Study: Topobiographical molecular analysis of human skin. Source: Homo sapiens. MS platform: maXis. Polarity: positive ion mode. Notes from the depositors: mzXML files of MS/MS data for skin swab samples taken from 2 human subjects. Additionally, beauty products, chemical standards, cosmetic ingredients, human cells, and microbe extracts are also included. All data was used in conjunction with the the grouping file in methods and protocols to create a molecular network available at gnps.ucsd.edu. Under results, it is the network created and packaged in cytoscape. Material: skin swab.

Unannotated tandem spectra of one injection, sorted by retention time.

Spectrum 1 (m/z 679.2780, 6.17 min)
-----
(365.134,100)
(366.136,28)
(337.105,18)
(367.148,9)
(677.365,8)
(475.773,7)
(223.148,7)
(241.197,6)
(346.790,6)
(142.079,6)
(261.109,6)
(677.400,6)
(154.991,6)
(155.132,6)
(229.073,6)
(314.731,6)
(431.249,6)
(629.449,6)
(642.444,6)
(671.963,6)
(676.460,6)
(139.135,6)
(331.219,5)
(449.329,5)
(450.324,5)
(451.282,5)
(613.440,5)
(649.894,5)
-----

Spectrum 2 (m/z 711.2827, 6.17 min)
-----
(365.136,100)
(366.140,67)
(367.140,16)
(368.142,8)
(411.248,6)
(193.113,5)
(143.124,5)
(227.135,5)
(638.354,5)
(87.053,5)
(329.203,5)
(364.269,5)
(101.055,5)
(112.988,5)
(144.122,5)
(451.274,5)
(275.202,4)
(283.194,4)
(671.474,4)
(709.345,4)
(291.196,4)
(397.218,4)
(169.110,4)
(188.107,4)
(213.065,4)
(708.450,4)
(203.072,4)
(205.157,4)
-----

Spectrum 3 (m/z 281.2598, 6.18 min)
-----
(245.228,100)
(263.238,95)
(111.115,40)
(97.101,38)
(175.149,37)
(221.226,36)
(237.222,36)
(155.107,23)
(181.052,23)
(220.217,23)
(259.118,23)
(134.106,22)
(149.093,22)
(203.185,22)
(243.214,22)
(125.131,21)
(133.104,21)
(137.094,21)
(149.139,21)
(150.136,21)
(154.128,21)
(163.150,21)
(170.164,21)
(179.140,21)
(184.141,21)
(193.169,21)
(219.195,21)
(279.244,21)
-----

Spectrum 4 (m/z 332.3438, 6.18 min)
-----
(149.060,100)
(105.034,25)
(240.266,24)
(124.122,14)
(125.097,14)
(225.118,14)
(91.054,13)
(293.191,13)
(296.202,13)
(253.196,13)
(277.164,13)
(296.160,13)
(149.023,12)
(219.975,12)
(291.148,9)
-----

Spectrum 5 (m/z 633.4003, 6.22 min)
-----
(335.125,100)
(336.130,51)
(321.244,14)
(320.257,13)
(355.223,11)
(337.206,11)
(631.366,9)
(201.116,8)
(424.292,8)
(596.987,8)
(95.084,7)
(131.082,7)
(270.165,7)
(323.135,7)
(327.405,7)
(207.092,7)
(263.740,7)
(266.914,7)
(284.256,7)
(318.211,7)
(374.221,7)
(630.896,7)
(123.119,7)
(165.124,7)
(243.149,7)
(247.168,7)
(337.127,7)
(347.794,7)
-----

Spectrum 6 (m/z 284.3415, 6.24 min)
-----
(111.080,100)
(163.147,65)
(107.084,63)
(117.095,63)
(121.103,60)
(137.134,60)
(153.130,60)
(243.229,60)
(135.114,58)
(165.170,55)
(167.146,55)
(229.013,55)
(265.195,55)
(103.073,53)
(125.097,53)
(115.077,50)
(181.153,50)
(225.187,50)
(230.224,50)
(244.240,50)
(268.258,50)
(205.194,48)
(211.209,48)
(237.215,48)
(265.254,48)
(282.278,48)
(247.247,43)
(215.205,38)
-----

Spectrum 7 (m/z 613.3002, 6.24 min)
-----
(335.125,100)
(301.141,42)
(336.128,28)
(337.104,18)
(337.133,9)
(338.109,8)
(272.753,7)
(95.047,6)
(338.786,6)
(294.759,6)
(405.322,6)
(216.065,6)
(336.012,6)
(486.308,6)
(163.081,6)
(524.394,6)
(133.087,5)
(260.252,5)
(307.214,5)
(601.396,5)
(275.179,5)
(297.143,5)
(302.142,5)
(339.194,5)
(360.813,5)
(433.229,5)
(474.287,5)
(478.135,5)
-----

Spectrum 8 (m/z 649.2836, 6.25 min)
-----
(335.125,100)
(337.104,42)
(336.128,35)
(338.109,8)
(645.964,7)
(255.224,6)
(193.086,6)
(646.440,6)
(181.087,5)
(463.301,5)
(641.446,5)
(145.102,5)
(338.272,5)
(393.202,5)
(282.315,5)
(349.186,5)
(475.205,5)
(590.331,5)
(141.064,5)
(183.096,5)
(312.165,5)
(313.212,5)
(366.139,5)
(368.822,5)
(377.212,5)
(589.317,5)
(640.949,5)
(646.400,5)
-----

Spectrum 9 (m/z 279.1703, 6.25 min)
-----
(149.024,100)
(150.027,22)
(121.029,13)
(167.033,7)
(245.226,3)
(123.119,3)
(277.218,3)
(223.094,3)
(151.113,3)
(91.051,2)
(198.071,2)
(122.031,2)
(168.042,2)
(259.134,2)
(263.166,2)
(129.066,2)
(205.091,2)
(213.919,2)
(145.102,2)
(165.129,2)
(179.144,2)
(214.924,2)
(194.986,2)
(235.198,2)
(237.141,2)
(243.211,2)
-----

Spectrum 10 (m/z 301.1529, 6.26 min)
-----
(258.253,100)
(153.129,76)
(275.150,70)
(245.079,63)
(257.139,52)
(97.097,48)
(285.283,48)
(115.075,46)
(139.146,46)
(230.221,46)
(190.053,44)
(201.183,44)
(263.092,44)
(278.885,44)
(125.097,43)
(205.122,43)
(275.254,43)
(153.165,41)
(202.183,41)
(149.129,39)
(265.198,39)
(299.299,39)
(171.004,37)
(240.249,37)
(259.254,37)
(261.051,37)
(276.262,37)
(169.048,35)
-----

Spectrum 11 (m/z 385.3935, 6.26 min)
-----
(324.326,100)
(325.328,40)
(254.095,8)
(155.105,8)
(161.145,8)
(177.125,8)
(229.103,8)
(329.181,8)
(335.207,8)
(100.931,7)
(135.121,7)
(192.013,7)
(241.221,7)
(343.123,7)
(369.311,7)
(109.102,6)
(241.200,6)
(255.091,6)
(309.683,6)
(324.727,6)
(344.181,6)
(350.082,6)
(326.338,6)
(383.317,6)
(383.135,4)
-----

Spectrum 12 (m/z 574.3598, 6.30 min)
-----
(149.023,100)
(279.161,56)
(301.142,39)
(205.086,35)
(150.027,18)
(280.165,14)
(206.088,8)
(167.032,7)
(117.067,6)
(536.336,6)
(557.333,6)
(227.200,5)
(149.054,5)
(281.161,5)
(498.741,5)
(189.032,5)
(225.222,5)
(360.303,5)
(524.393,5)
(566.908,5)
(567.919,5)
(150.980,4)
(296.147,4)
(179.144,4)
(193.127,4)
(241.144,4)
(554.344,4)
(247.033,4)
-----

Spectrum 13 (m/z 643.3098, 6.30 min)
-----
(365.135,100)
(366.141,27)
(625.405,10)
(319.219,9)
(301.140,9)
(607.418,7)
(219.118,7)
(626.402,7)
(99.042,7)
(254.098,7)
(298.172,7)
(447.333,7)
(249.087,6)
(291.203,6)
(295.203,6)
(259.175,6)
(553.403,6)
(627.448,6)
(95.055,6)
(111.087,6)
(163.109,6)
(241.067,6)
(337.097,6)
(337.238,6)
(249.144,6)
(282.131,6)
(309.955,6)
(587.475,6)
-----

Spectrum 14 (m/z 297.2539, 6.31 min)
-----
(257.249,100)
(275.258,33)
(258.251,28)
(279.231,28)
(109.102,15)
(239.237,12)
(251.235,12)
(155.144,11)
(103.074,10)
(125.093,9)
(123.115,9)
(225.042,9)
(149.020,9)
(95.084,8)
(223.171,8)
(149.095,7)
(205.165,7)
(119.087,7)
(153.124,7)
(111.083,7)
(153.160,6)
(151.113,6)
(127.115,6)
(141.130,6)
(163.110,6)
(261.231,6)
(281.050,6)
(117.092,5)
-----

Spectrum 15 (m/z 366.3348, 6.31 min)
-----
(195.120,100)
(349.301,100)
(268.277,71)
(350.296,60)
(351.326,52)
(109.104,46)
(123.037,46)
(353.232,44)
(326.887,42)
(327.209,42)
(187.023,40)
(237.116,40)
(305.179,40)
(135.082,38)
(247.947,38)
(138.025,37)
(177.114,37)
(319.080,37)
(351.188,37)
(133.083,35)
(301.137,25)
-----

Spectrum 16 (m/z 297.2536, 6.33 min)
-----
(257.248,100)
(169.123,85)
(279.231,83)
(275.256,32)
(109.101,30)
(123.117,29)
(127.112,20)
(280.236,19)
(95.086,15)
(149.133,14)
(251.240,14)
(223.169,13)
(137.135,13)
(125.122,12)
(120.090,12)
(239.240,12)
(195.140,12)
(155.146,12)
(258.251,11)
(135.118,11)
(85.099,10)
(249.222,10)
(133.100,10)
(191.145,10)
(179.184,9)
(183.142,9)
(211.137,9)
(233.222,9)
-----

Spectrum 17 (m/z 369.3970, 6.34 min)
-----
(324.325,100)
(195.077,35)
(279.869,32)
(367.144,31)
(327.236,30)
(133.115,29)
(177.109,27)
(354.287,26)
(283.027,25)
(285.277,25)
(329.228,25)
(267.270,19)
(227.123,17)
-----

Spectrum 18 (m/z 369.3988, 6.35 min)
-----
(324.326,100)
(325.327,35)
(257.099,32)
(309.175,27)
(367.287,27)
(119.087,26)
(283.191,26)
(161.130,24)
(227.125,24)
(286.008,24)
(303.725,24)
(335.255,24)
(107.088,23)
(161.107,23)
(163.066,23)
(167.112,23)
(192.149,23)
(198.135,23)
(335.301,23)
(359.214,23)
(367.144,21)
(336.305,20)
(275.199,18)
(354.284,16)
-----

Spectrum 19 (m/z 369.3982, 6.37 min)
-----
(324.329,100)
(227.128,47)
(277.250,34)
(162.138,30)
(165.096,29)
(367.143,29)
(106.084,28)
(265.215,28)
(335.153,28)
(150.097,27)
(268.172,25)
(307.266,25)
(335.296,24)
(366.152,24)
(267.268,22)
(327.195,16)
(345.208,16)
-----

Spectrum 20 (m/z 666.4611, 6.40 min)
-----
(184.073,100)
(125.000,25)
(98.986,11)
(177.085,9)
(663.461,9)
(391.288,9)
(165.065,8)
(319.222,8)
(315.172,7)
(371.162,7)
(157.112,7)
(287.153,7)
(638.801,7)
(133.083,6)
(165.132,6)
(199.111,6)
(658.462,6)
(329.214,6)
(183.945,6)
(337.103,6)
(509.293,6)
(107.084,6)
(185.073,6)
(255.238,6)
(263.159,6)
(271.071,6)
(649.387,6)
(155.105,5)
-----

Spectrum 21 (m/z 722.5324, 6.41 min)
-----
(365.134,100)
(133.087,59)
(135.077,51)
(705.476,51)
(265.163,50)
(379.150,49)
(341.210,41)
(392.268,41)
(199.097,40)
(200.032,35)
(370.925,35)
(529.268,35)
(720.447,35)
(377.177,34)
(518.918,34)
(681.205,34)
(136.920,32)
(137.095,32)
(161.135,32)
(693.082,32)
(132.097,31)
(627.376,31)
(102.065,29)
(221.139,29)
(313.184,29)
(327.190,29)
(377.262,29)
(399.229,29)
-----

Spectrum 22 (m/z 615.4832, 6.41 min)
-----
(319.224,100)
(320.226,33)
(613.387,22)
(309.196,8)
(133.088,8)
(267.112,8)
(207.103,7)
(398.249,7)
(550.372,7)
(126.135,7)
(167.105,7)
(457.308,7)
(498.062,7)
(321.222,7)
(353.232,7)
(596.307,7)
(613.271,7)
(251.226,6)
(291.220,6)
(338.009,6)
(349.197,6)
(367.239,6)
(453.337,6)
(595.395,6)
(613.495,6)
(596.352,6)
(249.146,5)
(612.453,5)
-----

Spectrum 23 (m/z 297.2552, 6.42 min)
-----
(153.128,100)
(257.248,86)
(279.231,71)
(135.117,31)
(233.228,31)
(280.234,28)
(167.105,25)
(243.210,21)
(251.237,21)
(275.257,21)
(153.089,21)
(121.101,20)
(258.252,19)
(261.224,18)
(193.158,17)
(154.132,17)
(117.090,17)
(107.085,15)
(239.236,15)
(109.102,14)
(163.114,14)
(136.122,13)
(183.138,13)
(133.101,13)
(240.240,13)
(129.125,12)
(173.132,12)
(137.134,12)
-----

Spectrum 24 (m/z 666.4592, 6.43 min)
-----
(184.073,100)
(124.999,22)
(455.208,18)
(663.447,16)
(664.459,13)
(185.074,13)
(265.169,9)
(503.879,9)
(166.068,9)
(211.004,9)
(151.098,8)
(617.880,8)
(649.450,8)
(135.077,8)
(177.090,8)
(365.122,8)
(663.939,8)
(255.180,7)
(297.106,7)
(436.347,7)
(524.198,7)
(227.127,7)
(351.210,7)
(365.280,7)
(401.258,7)
(568.852,7)
(102.063,7)
(121.100,7)
-----

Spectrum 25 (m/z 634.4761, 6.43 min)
-----
(617.424,100)
(339.154,43)
(319.217,32)
(291.232,31)
(618.437,28)
(337.103,25)
(107.085,24)
(426.260,24)
(309.189,23)
(631.404,22)
(216.135,21)
(613.593,21)
(631.491,21)
(353.199,20)
(454.349,20)
(247.205,20)
(293.205,20)
(632.445,20)
(163.109,19)
(170.053,19)
(217.121,19)
(302.123,19)
(512.218,19)
(125.092,18)
(191.143,18)
(355.193,18)
(379.269,18)
(121.066,17)
-----

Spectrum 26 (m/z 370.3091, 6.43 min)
-----
(227.127,100)
(324.325,28)
(165.087,19)
(103.049,14)
(136.927,12)
(353.267,11)
(121.065,10)
(144.954,10)
(161.135,10)
(292.246,10)
(343.332,10)
(116.069,9)
(133.087,9)
(183.110,9)
(267.255,9)
(195.136,9)
(214.109,9)
(285.118,9)
(353.191,9)
(147.085,8)
(209.111,8)
(327.193,8)
(335.297,8)
(243.211,8)
(325.325,8)
(345.216,8)
(368.429,7)
(228.136,6)
-----

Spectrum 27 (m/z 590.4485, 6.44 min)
-----
(573.398,100)
(574.399,50)
(447.248,18)
(291.232,18)
(177.116,14)
(121.064,12)
(335.260,11)
(529.363,11)
(292.232,10)
(131.081,9)
(145.070,9)
(209.115,9)
(289.257,9)
(446.241,9)
(509.289,9)
(93.067,8)
(230.164,8)
(239.129,8)
(581.438,8)
(348.198,8)
(96.091,7)
(222.130,7)
(245.121,7)
(587.470,7)
(105.072,7)
(227.134,7)
(250.184,7)
(265.117,7)
-----

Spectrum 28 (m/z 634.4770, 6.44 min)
-----
(617.418,100)
(339.157,69)
(340.165,55)
(618.430,48)
(121.067,32)
(147.049,31)
(142.941,30)
(291.232,30)
(619.439,27)
(126.104,26)
(177.110,26)
(365.134,26)
(117.071,25)
(573.398,25)
(257.195,24)
(472.355,24)
(123.090,23)
(155.105,23)
(248.197,22)
(293.215,22)
(135.114,21)
(198.138,21)
(336.264,21)
(491.278,21)
(259.146,20)
(341.146,20)
(413.294,20)
(138.053,19)
-----

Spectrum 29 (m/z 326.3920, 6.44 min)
-----
(285.278,100)
(286.285,42)
(303.289,36)
(214.175,22)
(267.267,21)
(152.160,20)
(123.117,19)
(154.138,18)
(121.100,17)
(249.255,17)
(265.248,17)
(268.276,17)
(129.089,16)
(186.219,16)
(263.895,16)
(109.102,16)
(291.196,16)
(103.051,15)
(137.134,15)
(165.092,15)
(183.104,15)
(236.034,15)
(243.059,15)
(243.239,15)
(304.276,15)
(309.238,15)
(247.244,12)
-----

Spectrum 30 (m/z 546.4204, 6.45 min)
-----
(529.375,100)
(530.374,37)
(177.112,26)
(403.232,26)
(245.139,25)
(291.237,21)
(211.135,19)
(149.132,18)
(335.257,17)
(236.123,16)
(467.311,16)
(510.344,15)
(531.382,13)
(91.052,13)
(249.215,13)
(316.193,13)
(121.067,12)
(169.198,12)
(458.785,12)
(145.109,12)
(172.143,12)
(189.123,12)
(191.118,12)
(201.150,12)
(260.156,12)
(279.170,12)
(310.195,12)
(371.231,12)
-----

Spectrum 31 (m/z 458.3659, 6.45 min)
-----
(315.181,100)
(441.321,69)
(363.310,51)
(442.324,41)
(316.184,17)
(397.294,17)
(133.086,16)
(177.115,16)
(165.092,15)
(369.161,15)
(351.150,14)
(227.129,13)
(291.227,13)
(392.172,12)
(177.088,11)
(134.106,11)
(138.917,10)
(136.923,10)
(215.151,10)
(317.187,10)
(443.331,10)
(183.134,9)
(179.989,9)
(193.083,9)
(253.142,9)
(333.143,9)
(156.925,8)
(195.123,8)
-----

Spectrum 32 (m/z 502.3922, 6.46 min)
-----
(485.347,100)
(359.205,49)
(486.353,39)
(360.210,34)
(133.085,21)
(291.231,17)
(247.204,15)
(315.177,14)
(335.258,13)
(121.063,12)
(221.137,11)
(147.080,10)
(379.282,9)
(117.069,9)
(271.154,8)
(441.327,8)
(499.351,8)
(177.117,8)
(484.332,8)
(165.091,7)
(487.341,7)
(312.231,7)
(201.141,7)
(262.206,7)
(209.126,6)
(265.172,6)
(324.181,6)
(470.342,6)
-----

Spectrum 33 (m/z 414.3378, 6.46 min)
-----
(271.154,100)
(397.290,31)
(272.156,16)
(165.091,12)
(121.066,12)
(103.053,11)
(209.118,11)
(387.163,10)
(227.126,10)
(177.109,7)
(247.205,7)
(291.232,7)
(399.295,7)
(163.077,6)
(183.107,6)
(210.121,6)
(398.297,6)
(218.956,5)
(237.224,5)
(253.148,4)
(127.149,4)
(261.225,4)
(370.158,4)
(307.238,4)
(147.085,4)
(389.356,4)
(133.086,4)
(149.127,4)
-----

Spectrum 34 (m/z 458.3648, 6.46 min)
-----
(315.181,100)
(441.321,63)
(133.088,20)
(442.323,20)
(316.183,19)
(363.309,15)
(227.127,12)
(209.118,12)
(291.234,11)
(271.157,11)
(155.147,9)
(443.332,9)
(121.063,8)
(221.137,8)
(210.118,7)
(351.151,7)
(292.235,6)
(370.167,6)
(165.090,6)
(317.194,6)
(369.160,6)
(365.333,6)
(302.282,6)
(389.281,6)
(421.302,6)
(195.133,5)
(104.063,5)
(272.155,5)
-----

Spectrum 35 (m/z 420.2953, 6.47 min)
-----
(163.075,100)
(418.257,64)
(164.077,51)
(353.195,25)
(266.167,24)
(133.087,23)
(105.033,22)
(239.083,22)
(412.297,22)
(171.115,21)
(335.222,21)
(269.176,20)
(336.698,20)
(401.859,20)
(405.486,20)
(149.025,19)
(149.137,19)
(381.149,19)
(107.088,18)
(112.049,18)
(233.156,18)
(341.273,18)
(333.165,12)
-----

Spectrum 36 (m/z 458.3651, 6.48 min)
-----
(315.180,100)
(441.321,63)
(363.310,23)
(316.185,23)
(442.322,21)
(291.228,12)
(272.158,12)
(121.066,10)
(317.186,10)
(210.121,9)
(165.088,9)
(271.152,9)
(440.308,8)
(443.326,8)
(177.108,7)
(133.088,7)
(209.119,6)
(314.172,6)
(369.157,5)
(107.051,5)
(211.131,5)
(227.128,5)
(341.288,5)
(309.083,4)
(147.080,4)
(199.124,4)
(241.161,4)
(141.116,4)
-----

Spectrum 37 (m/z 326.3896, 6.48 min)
-----
(285.280,100)
(303.287,68)
(103.075,43)
(183.100,31)
(183.212,28)
(286.282,25)
(201.178,24)
(186.227,22)
(267.267,22)
(265.254,17)
(121.065,17)
(225.076,16)
(228.195,16)
(165.090,15)
(193.194,15)
(93.071,14)
(123.110,14)
(152.055,14)
(164.154,14)
(199.169,14)
(283.268,14)
(269.258,13)
(293.222,13)
(293.246,13)
(304.297,13)
(151.147,12)
(153.128,12)
-----

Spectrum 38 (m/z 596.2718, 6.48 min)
-----
(163.075,100)
(149.060,53)
(105.033,51)
(341.102,32)
(193.086,31)
(106.037,22)
(399.149,16)
(173.097,13)
(133.089,13)
(233.126,12)
(309.214,11)
(194.091,10)
(221.116,9)
(164.082,9)
(271.258,9)
(369.135,9)
(342.107,8)
(114.089,8)
(593.339,8)
(381.774,7)
(191.182,7)
(203.103,7)
(283.218,7)
(587.928,7)
(593.383,7)
(222.124,7)
(265.166,7)
(274.180,7)
-----

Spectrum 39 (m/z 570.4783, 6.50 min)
-----
(553.434,100)
(133.087,48)
(554.442,43)
(177.111,41)
(371.230,30)
(271.271,29)
(518.992,27)
(538.003,27)
(113.132,24)
(559.406,24)
(270.862,23)
(472.794,23)
(218.095,23)
(534.352,22)
(568.356,22)
(294.128,21)
(509.428,21)
(127.084,20)
(178.121,20)
(187.091,20)
(472.302,20)
(535.999,20)
(560.771,20)
(567.882,20)
(183.211,19)
(327.195,19)
(194.132,18)
(214.860,18)
-----

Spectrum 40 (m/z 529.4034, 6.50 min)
-----
(526.431,100)
(520.866,67)
(527.876,59)
(521.372,56)
(523.341,53)
(527.436,43)
(166.091,26)
(521.877,25)
(225.154,25)
(343.227,25)
(355.242,25)
(231.129,24)
(439.755,24)
(519.008,23)
(117.093,22)
(271.222,22)
(283.723,22)
(364.786,22)
(429.261,22)
(439.250,22)
(131.075,21)
(199.130,21)
(213.028,21)
(217.151,21)
(246.134,21)
(320.766,21)
(465.838,21)
(505.303,21)
-----

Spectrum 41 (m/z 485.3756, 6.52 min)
-----
(476.847,100)
(477.344,64)
(482.402,41)
(479.818,39)
(483.849,38)
(479.315,37)
(133.086,36)
(407.336,30)
(393.244,25)
(483.293,25)
(392.750,22)
(177.110,20)
(465.376,20)
(477.844,18)
(469.348,17)
(289.158,17)
(483.404,17)
(395.227,16)
(478.348,15)
(483.344,13)
(117.093,13)
(468.331,13)
(299.210,12)
(381.293,12)
(476.976,12)
(352.198,12)
(359.308,12)
(384.245,12)
-----

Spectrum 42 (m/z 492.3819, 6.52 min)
-----
(484.350,100)
(483.852,72)
(490.809,61)
(486.329,55)
(486.829,36)
(490.316,29)
(306.079,23)
(403.703,19)
(484.854,19)
(316.270,18)
(434.293,18)
(484.424,18)
(392.741,17)
(401.712,17)
(402.286,17)
(413.286,17)
(480.337,17)
(488.828,17)
(133.080,16)
(406.740,16)
(143.948,15)
(241.218,15)
(319.251,15)
(371.243,15)
(437.269,15)
(176.971,14)
(286.281,14)
(287.035,14)
-----

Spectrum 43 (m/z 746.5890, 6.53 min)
-----
(483.367,100)
(730.552,54)
(729.526,39)
(321.247,34)
(744.495,31)
(445.223,28)
(484.372,27)
(183.120,26)
(280.161,26)
(735.043,26)
(458.235,25)
(222.145,24)
(671.922,24)
(675.429,24)
(744.430,24)
(185.073,23)
(97.102,22)
(333.074,22)
(177.110,21)
(221.135,21)
(500.341,21)
(711.496,21)
(742.354,21)
(254.127,20)
(278.945,20)
(314.276,20)
(481.256,20)
(581.347,20)
-----

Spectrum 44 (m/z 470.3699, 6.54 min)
-----
(461.839,100)
(462.337,61)
(464.315,59)
(468.376,50)
(370.740,48)
(464.821,40)
(468.303,40)
(468.795,34)
(155.097,33)
(133.087,30)
(462.844,30)
(467.201,24)
(203.832,23)
(283.151,22)
(102.069,21)
(362.219,21)
(405.170,21)
(111.041,20)
(362.723,20)
(373.211,20)
(146.095,19)
(467.982,19)
(153.133,18)
(177.115,18)
(259.889,18)
(348.725,18)
(372.228,18)
(451.358,18)
-----

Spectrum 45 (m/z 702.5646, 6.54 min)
-----
(685.510,100)
(365.131,70)
(309.187,54)
(133.085,52)
(177.112,49)
(441.324,45)
(265.158,43)
(408.792,38)
(163.080,36)
(239.141,35)
(503.314,35)
(556.832,35)
(686.509,35)
(700.516,35)
(272.140,33)
(389.858,33)
(663.348,33)
(461.245,32)
(510.397,32)
(699.945,32)
(97.099,30)
(210.113,30)
(223.127,30)
(537.348,30)
(681.412,30)
(241.935,29)
(313.219,29)
(337.096,29)
-----

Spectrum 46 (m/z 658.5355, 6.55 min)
-----
(641.486,100)
(642.487,63)
(315.290,31)
(265.158,26)
(221.139,25)
(154.086,24)
(271.267,23)
(177.112,22)
(197.168,22)
(199.123,21)
(643.467,21)
(105.069,20)
(331.219,20)
(229.157,19)
(240.188,19)
(453.219,19)
(651.948,19)
(656.492,19)
(117.093,18)
(365.142,18)
(639.425,18)
(173.136,18)
(421.291,18)
(464.373,18)
(655.921,18)
(145.100,17)
(153.098,17)
(161.117,17)
-----

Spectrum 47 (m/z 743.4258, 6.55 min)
-----
(483.367,100)
(484.372,24)
(729.529,8)
(427.161,7)
(485.379,7)
(97.101,5)
(125.095,5)
(227.127,5)
(730.529,5)
(119.089,5)
(344.321,4)
(483.045,4)
(648.384,4)
(725.405,4)
(732.141,4)
(169.102,3)
(319.223,3)
(115.036,3)
(123.112,3)
(329.228,3)
(483.139,3)
(107.088,3)
(135.082,3)
(551.310,3)
(651.410,3)
(708.487,3)
(741.480,3)
(125.135,3)
-----

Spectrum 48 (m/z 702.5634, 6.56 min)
-----
(685.515,100)
(686.508,82)
(265.166,32)
(676.925,32)
(699.455,32)
(187.990,31)
(181.194,30)
(200.105,30)
(221.062,30)
(613.411,30)
(697.496,30)
(240.145,28)
(364.934,28)
(370.228,28)
(442.331,28)
(467.225,28)
(140.079,27)
(197.152,27)
(233.074,27)
(315.292,27)
(361.732,27)
(365.132,27)
(366.135,27)
(460.285,27)
(580.001,27)
(635.880,27)
(669.389,27)
(700.519,25)
-----

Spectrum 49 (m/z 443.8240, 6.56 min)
-----
(435.290,100)
(441.319,62)
(432.814,41)
(348.717,39)
(435.804,35)
(102.069,28)
(433.819,28)
(226.131,26)
(257.250,26)
(340.205,25)
(401.652,25)
(433.316,25)
(161.135,23)
(179.112,23)
(379.904,23)
(125.059,22)
(199.153,22)
(301.277,22)
(351.205,22)
(418.671,22)
(133.092,21)
(221.124,21)
(378.073,21)
(424.185,21)
(251.175,20)
(331.165,20)
(338.938,20)
(135.114,19)
-----

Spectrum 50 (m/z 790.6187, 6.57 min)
-----
(773.567,100)
(774.557,41)
(133.087,30)
(775.561,19)
(265.162,17)
(678.022,15)
(745.858,15)
(230.160,13)
(280.151,13)
(353.229,13)
(399.225,13)
(89.058,13)
(111.117,13)
(162.123,13)
(281.205,13)
(282.235,13)
(283.793,13)
(285.155,13)
(308.173,13)
(491.394,13)
(707.477,13)
(742.381,13)
(117.071,12)
(177.113,12)
(282.125,12)
(366.192,12)
(493.330,12)
(773.226,12)
-----

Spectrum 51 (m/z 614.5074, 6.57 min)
-----
(415.258,100)
(597.456,98)
(598.461,88)
(133.083,62)
(221.138,51)
(109.104,48)
(416.252,47)
(191.107,41)
(163.155,39)
(243.152,36)
(312.270,36)
(179.112,35)
(267.180,35)
(369.322,35)
(115.111,33)
(255.177,33)
(258.996,33)
(331.136,33)
(364.782,33)
(612.491,32)
(161.120,30)
(299.255,30)
(413.351,30)
(453.210,30)
(462.253,30)
(469.247,30)
(517.352,30)
(209.134,29)
-----
